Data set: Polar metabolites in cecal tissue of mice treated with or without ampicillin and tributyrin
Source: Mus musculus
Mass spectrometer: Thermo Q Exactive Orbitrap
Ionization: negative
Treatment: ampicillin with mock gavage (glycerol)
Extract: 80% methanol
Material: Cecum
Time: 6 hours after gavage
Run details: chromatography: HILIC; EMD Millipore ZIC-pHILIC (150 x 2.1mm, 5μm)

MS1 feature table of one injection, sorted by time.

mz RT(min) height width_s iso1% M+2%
455.085 15.75 4.7e5 33 18 5
452.135 15.75 1.5e5 17 23 -
454.089 15.75 1.3e5 33 - -
455.152 15.75 7.3e4 21 19 -
683.162 15.75 6.3e4 11 29 -
659.115 15.75 5.3e4 11 20 -
346.055 15.77 1.3e5 13 - -
236.024 15.77 6.9e4 18 - -
478.091 15.78 2.2e5 15 15 -
445.052 15.78 1.4e5 11 12 4
689.192 15.78 1.2e5 11 24 -
869.172 15.78 5.1e4 11 27 -
196.006 15.81 5.5e4 15 - -
472.063 15.81 1.5e5 13 12 -
837.229 15.81 1.3e5 13 30 10
666.219 15.81 6.3e4 23 30 -
209.030 15.84 4.8e5 107 - -
371.019 15.84 1.1e5 13 10 -
142.051 15.84 1.1e5 65 - -
387.014 15.84 5.4e4 10 - -
409.043 15.84 5.0e4 15 - -
186.041 15.84 4.9e4 19 - -
711.221 15.84 2.7e5 23 28 8
537.017 15.84 9.8e4 10 12 -
448.997 15.84 5.7e4 15 14 -
515.034 15.84 4.9e4 12 - -
552.991 15.84 4.6e4 12 - -
106.041 15.87 4.7e5 8 - -
381.044 15.87 3.5e5 13 9 8
197.003 15.87 2.2e5 15 - -
107.036 15.87 1.4e5 6 - -
238.994 15.87 9.0e4 13 - -
203.067 15.87 5.4e4 15 - -
270.932 15.87 5.3e4 17 - -
453.070 15.88 1.8e5 46 16 -
663.049 15.88 1.7e5 15 25 6
452.073 15.88 4.6e4 41 - -
229.012 15.90 2.7e5 15 - -
159.030 15.90 1.2e5 21 - -
345.024 15.90 9.2e4 12 - -
